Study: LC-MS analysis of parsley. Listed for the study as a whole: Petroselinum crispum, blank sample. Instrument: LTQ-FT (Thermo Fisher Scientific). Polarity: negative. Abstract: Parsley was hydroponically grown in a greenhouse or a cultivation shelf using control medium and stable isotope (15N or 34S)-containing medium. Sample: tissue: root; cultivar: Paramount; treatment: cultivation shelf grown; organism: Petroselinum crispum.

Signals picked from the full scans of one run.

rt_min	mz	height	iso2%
46.98	545.131	5.3e4	-
46.98	1213.292	4.6e4	22
46.98	649.160	3.4e4	-
46.98	749.066	2.4e4	-
46.98	931.217	2.4e4	-
46.98	649.119	2.3e4	-
46.98	735.214	1.9e4	-
46.98	1099.317	1.6e4	-
46.98	621.219	1.4e4	-
46.98	649.170	1.3e4	-
47.02	1083.322	2.6e4	-
47.02	614.169	2.4e4	-
47.02	129.831	2.2e4	-
47.02	690.938	1.9e4	-
47.02	552.754	1.7e4	-
47.02	1245.802	1.6e4	-
47.02	1105.307	1.6e4	-
47.02	789.640	1.6e4	-
47.02	920.224	1.4e4	-
47.06	573.183	4.1e4	-
47.06	1297.335	2.4e4	-
47.06	605.132	1.3e4	-
47.10	999.300	1.8e4	-
47.13	1099.223	3.1e4	-
47.13	571.219	2.2e4	-
47.13	507.082	1.9e4	-
47.13	603.193	1.9e4	-
47.13	1221.371	1.4e4	-
47.16	877.277	4.0e4	18
47.16	981.305	3.2e4	-
47.16	832.276	1.6e4	-
47.16	491.156	1.3e4	-
47.20	459.151	6.2e4	-
47.20	413.145	4.7e4	-
47.20	801.261	4.0e4	-
47.20	759.251	2.0e4	-
47.20	457.135	1.6e4	-
47.20	1021.284	1.4e4	-
47.23	1065.311	4.7e4	-
47.23	505.229	3.6e4	-
47.23	873.304	3.2e4	-
47.23	669.204	2.9e4	-
47.23	715.209	2.4e4	-
47.26	415.161	6.1e4	-
47.26	545.188	3.9e4	-
47.26	710.308	3.2e4	-
47.26	529.139	2.3e4	-
47.26	537.092	1.4e4	-
47.29	831.330	3.7e4	-
47.29	371.171	3.2e4	-
47.29	979.311	2.0e4	-
47.29	733.235	1.6e4	-
47.29	889.241	1.6e4	-
47.29	499.182	1.5e4	-
47.29	745.220	1.5e4	-
47.29	617.049	1.3e4	-
47.33	847.268	6.3e4	-
47.33	1143.396	3.4e4	28
47.33	659.255	2.7e4	-
47.33	1103.399	2.5e4	22
47.33	750.226	1.2e4	-
47.36	923.299	3.7e4	-
47.36	491.213	2.8e4	-
47.36	477.104	2.6e4	-
47.36	419.192	1.9e4	-
47.36	565.120	1.6e4	-
47.36	308.021	1.3e4	-
47.40	1041.326	6.4e4	-
47.40	1159.332	6.0e4	27
47.40	831.272	3.8e4	-
47.40	1119.338	3.3e4	30
47.40	560.141	2.5e4	-
47.40	904.236	1.3e4	-
47.40	625.214	1.3e4	-
47.43	565.172	6.0e4	-
47.43	494.094	4.0e4	-
47.43	856.267	3.0e4	-
47.43	869.307	2.0e4	-
47.43	790.220	1.8e4	-
47.49	1195.449	1.7e4	-
47.53	909.320	4.5e4	-
47.53	629.173	3.9e4	-
47.53	627.157	3.1e4	-
47.53	575.271	2.4e4	-
47.53	899.320	2.0e4	-
47.53	733.199	1.7e4	-
47.53	540.120	1.6e4	-
47.53	635.162	1.4e4	-
47.55	865.195	3.3e4	-
47.55	743.256	2.2e4	-
47.55	1377.377	1.6e4	-
47.55	591.157	1.2e4	-
47.59	606.142	3.1e4	-
47.59	1337.377	2.2e4	-
47.59	1081.359	2.0e4	-
47.59	1077.368	1.7e4	-
47.59	573.183	1.7e4	-
47.59	935.435	1.7e4	-
47.59	1013.259	1.6e4	-
47.62	1329.300	2.2e4	-
47.62	1190.273	1.9e4	-
47.66	931.217	3.2e4	-
47.66	1213.292	2.7e4	-
47.66	1033.296	2.4e4	-
47.66	883.253	2.2e4	-
47.66	373.187	1.5e4	-
47.66	822.733	1.3e4	-
47.66	489.198	1.3e4	-
47.66	1113.371	1.3e4	-
47.70	1023.336	3.5e4	-
47.70	749.066	2.1e4	-
47.70	509.224	1.8e4	-
47.70	647.292	1.3e4	-
47.74	1104.306	3.8e4	-
47.74	1001.678	3.6e4	-
47.74	577.287	3.0e4	-
47.74	1255.304	2.7e4	-
47.74	971.197	2.6e4	-
47.74	615.230	2.2e4	-
47.74	779.231	2.1e4	-
47.74	1296.272	2.1e4	-
47.74	599.214	2.0e4	-
47.74	651.130	2.0e4	-
47.74	993.260	1.9e4	-
47.74	502.520	1.8e4	-
47.74	1107.825	1.6e4	-
47.77	783.162	3.5e4	-
47.77	1429.886	3.1e4	-
47.77	1293.248	2.6e4	-
47.77	627.147	2.4e4	-
47.77	1071.231	1.8e4	-
47.77	605.165	1.7e4	-
47.81	421.081	3.6e4	-
47.81	690.969	3.5e4	-
47.81	975.170	2.2e4	-
47.81	1020.747	2.1e4	-
47.81	1326.246	2.1e4	-
47.81	845.085	1.9e4	-
47.81	1093.343	1.6e4	-
47.81	1129.235	1.6e4	-
47.81	685.215	1.5e4	-
47.81	489.207	1.4e4	-
47.85	1115.291	5.4e4	-
47.85	552.773	4.3e4	-
47.85	129.831	3.8e4	-
47.85	1107.800	3.1e4	-
47.85	1381.888	3.0e4	-
47.85	325.164	2.6e4	-
47.85	394.839	2.4e4	-
47.85	974.751	1.5e4	-
47.85	649.251	1.4e4	-
47.89	610.571	4.5e4	-
47.89	615.797	4.2e4	-
47.89	483.725	3.2e4	-
47.89	650.122	3.1e4	-
47.89	480.708	2.7e4	-
47.89	518.093	2.4e4	-
47.89	516.234	2.4e4	-
47.89	448.541	2.3e4	-
47.89	449.382	2.2e4	-
47.89	611.956	2.1e4	-
47.89	448.262	2.0e4	-
47.89	745.546	2.0e4	-
47.89	449.944	1.7e4	-
47.89	670.715	1.7e4	-
47.89	460.656	1.3e4	-
47.93	959.689	7.4e4	-
47.93	560.325	6.3e4	-
47.93	677.027	5.9e4	-
47.93	614.199	5.8e4	-
47.93	1125.888	5.0e4	-
47.93	1299.735	4.8e4	-
47.93	483.075	4.5e4	-
47.93	1299.627	4.3e4	-
47.93	649.110	4.3e4	-
47.93	560.762	4.3e4	-
47.93	1049.244	3.7e4	-
47.93	482.104	3.7e4	-
47.93	789.677	3.3e4	-
47.93	479.853	3.2e4	-
47.93	611.609	3.0e4	-
47.93	520.969	2.8e4	-
47.93	325.171	2.4e4	-
47.93	368.523	2.3e4	-
47.93	345.495	2.3e4	-
47.93	480.815	2.2e4	-
47.93	516.729	1.9e4	-
47.93	425.218	1.7e4	-
47.97	519.215	5.6e4	-
47.97	1301.240	5.1e4	-
47.97	480.494	4.0e4	-
47.97	481.137	3.8e4	-
47.97	450.508	3.6e4	-
47.97	1299.353	2.7e4	-
47.97	345.490	2.7e4	-
47.97	480.173	2.0e4	-
47.97	565.611	1.8e4	-
47.97	652.279	1.5e4	-
48.00	562.076	5.6e4	-
48.00	520.341	3.6e4	-
48.00	614.211	3.6e4	-
48.00	517.348	3.6e4	-
48.00	841.134	3.6e4	-
48.00	1301.210	3.1e4	-
48.00	1143.286	2.3e4	-
48.00	450.414	1.7e4	-
48.00	422.798	1.6e4	-
48.00	849.076	1.5e4	-
48.00	649.055	1.4e4	-
48.03	1299.959	5.9e4	-
48.03	673.226	5.7e4	-
48.03	675.756	5.0e4	-
48.03	1354.020	3.8e4	-
48.03	1348.941	3.7e4	-
48.03	517.969	3.6e4	-
48.03	516.976	3.0e4	-
48.03	649.165	2.9e4	-
48.03	518.591	2.5e4	-
48.03	844.094	2.2e4	-
48.03	649.092	1.9e4	-
48.03	450.790	1.8e4	-
48.03	649.185	1.5e4	-
48.03	649.081	1.4e4	-
48.07	748.650	7.1e4	-
48.07	747.095	7.0e4	-
48.07	563.838	6.7e4	-
48.07	1124.128	6.5e4	-
48.07	1127.653	6.5e4	-
48.07	1122.375	5.7e4	-
48.07	690.962	5.2e4	-
48.07	1048.241	5.1e4	-
48.07	846.080	4.4e4	-
48.07	1343.901	3.9e4	-
48.07	1105.514	3.5e4	-
48.07	1381.889	3.2e4	-
48.07	561.637	3.2e4	-
48.07	345.486	3.0e4	-
48.07	368.518	2.7e4	-
48.07	750.994	2.7e4	-
48.07	518.716	2.6e4	-
48.07	481.781	2.6e4	-
48.07	840.152	2.4e4	-
48.07	519.965	2.4e4	-
48.07	1118.884	2.3e4	-
48.07	960.971	2.0e4	-
48.07	564.134	1.8e4	-
48.07	481.996	1.8e4	-
48.07	845.087	1.8e4	-
48.07	837.218	1.7e4	-
48.07	527.075	1.5e4	-
48.11	520.718	4.7e4	-
48.11	520.467	4.2e4	-
48.11	839.172	4.0e4	-
48.11	518.342	3.2e4	-
48.11	751.779	2.8e4	-
48.11	502.530	2.5e4	-
48.11	606.142	2.3e4	-
48.11	613.696	2.2e4	-
48.11	649.097	2.1e4	-
48.11	1300.737	2.1e4	-
48.11	345.482	1.8e4	-
48.14	967.432	7.0e4	-
48.14	974.179	6.9e4	-
48.14	649.119	5.7e4	-
48.14	552.780	4.2e4	-
48.14	627.230	4.0e4	-
48.14	966.133	3.6e4	-
48.14	562.516	2.5e4	-
48.14	649.175	2.4e4	-
48.14	1153.402	2.4e4	-
48.14	519.590	2.4e4	-
48.14	559.889	2.1e4	-
48.14	325.167	1.9e4	-
48.14	563.544	1.9e4	-
48.14	974.254	1.6e4	-
48.17	1034.224	6.1e4	-
48.17	614.187	4.8e4	-
48.17	671.968	3.7e4	-
48.17	674.488	3.5e4	-
48.17	649.222	1.3e4	-
48.20	712.137	7.0e4	-
48.20	605.138	5.1e4	-
48.20	129.831	3.9e4	-
48.20	518.217	1.5e4	-
48.24	778.184	6.8e4	-
48.24	690.934	3.3e4	-
48.24	831.221	2.8e4	-
48.24	552.749	2.7e4	-
48.24	789.639	2.6e4	-
48.24	685.117	2.5e4	-
48.24	748.059	1.6e4	-
48.24	502.505	1.5e4	-
48.24	649.087	1.4e4	-
48.24	654.165	1.3e4	-
48.28	614.174	3.4e4	-
48.28	690.948	3.2e4	-
48.28	1139.350	2.5e4	-
48.28	857.226	2.4e4	-
48.28	713.172	2.1e4	-
48.28	345.476	2.0e4	-
48.28	521.223	1.9e4	-
48.28	1213.294	1.7e4	-
48.32	489.198	4.5e4	-
48.32	527.084	4.0e4	-
48.32	783.251	3.3e4	-
48.32	931.718	3.2e4	-
48.32	577.287	2.6e4	-
48.32	641.210	1.8e4	-
48.32	533.094	1.4e4	-
48.32	784.166	1.4e4	-
48.37	1314.298	4.8e4	-
48.37	417.177	3.2e4	-
48.37	815.277	3.2e4	-
48.37	415.161	1.8e4	-
48.43	1095.323	3.3e4	22
48.43	403.104	1.9e4	-
48.43	673.108	1.9e4	-
48.43	552.736	1.7e4	-
48.47	1329.805	4.7e4	-
48.47	1018.232	2.9e4	-
48.47	891.295	2.2e4	-
48.51	682.161	4.4e4	-
48.51	1135.319	3.1e4	-
48.51	614.163	2.1e4	-
48.51	1344.308	2.0e4	-
48.51	1147.319	1.7e4	-
48.51	808.194	1.4e4	-
48.54	1165.329	4.9e4	21
48.54	543.172	4.3e4	-
48.54	742.148	2.7e4	-
48.54	1177.328	2.4e4	-
48.54	1095.360	2.4e4	-
48.54	497.166	1.9e4	-
48.54	1141.272	1.9e4	-
48.54	865.294	1.7e4	-
48.54	779.077	1.4e4	-
48.54	599.214	1.3e4	-
48.58	491.214	6.3e4	-
48.58	614.182	1.9e4	-
48.58	813.174	1.7e4	-
48.58	1189.417	1.5e4	-
48.61	1048.243	6.9e4	19
48.61	609.146	4.4e4	-
48.61	563.141	3.2e4	-
48.61	738.256	3.2e4	-
48.61	869.308	2.7e4	-
48.61	735.141	1.4e4	-
48.64	813.225	4.8e4	12
48.64	398.092	3.2e4	-
48.64	683.219	1.7e4	-
48.64	368.081	1.6e4	-
48.64	773.230	1.5e4	-
48.67	889.334	3.7e4	-
48.67	614.171	1.8e4	-
48.67	715.260	1.6e4	-
48.67	713.246	1.3e4	-
48.71	783.251	3.4e4	-
48.71	690.949	1.7e4	-
48.71	767.180	1.6e4	-
48.71	354.102	1.4e4	-
48.71	627.157	1.3e4	-
48.71	577.233	1.2e4	-
48.75	682.169	7.4e4	-
48.75	451.092	6.3e4	-
48.75	663.156	5.0e4	-
48.75	689.172	4.5e4	-
48.75	1077.275	3.5e4	-
48.75	519.115	1.7e4	-
48.75	1131.254	1.7e4	-
48.75	826.224	1.4e4	-
48.78	563.105	3.8e4	-
48.78	427.125	2.3e4	-
48.78	855.258	1.4e4	-
48.81	679.134	4.3e4	14
48.81	1359.242	2.3e4	30
48.81	493.229	1.4e4	-
48.81	1105.498	1.4e4	-
48.81	679.183	1.3e4	-
48.84	1243.303	3.1e4	-
48.84	743.256	2.6e4	-
48.84	1125.369	1.9e4	-
48.84	135.833	1.8e4	-
48.84	429.140	1.2e4	-
48.88	710.308	4.0e4	-
48.88	679.118	1.8e4	-
48.88	690.939	1.5e4	-
48.88	679.177	1.5e4	-
48.88	325.039	1.4e4	-
48.91	1183.412	4.5e4	26
48.91	853.313	2.4e4	-
48.91	679.128	2.3e4	-
48.91	789.648	1.3e4	-
48.94	495.118	4.3e4	-
48.94	1371.352	2.6e4	-
48.94	505.266	2.2e4	-
48.94	1409.260	1.3e4	-
48.98	673.108	3.7e4	-
48.98	687.229	1.9e4	-
48.98	717.240	1.7e4	-
48.98	1357.445	1.3e4	43
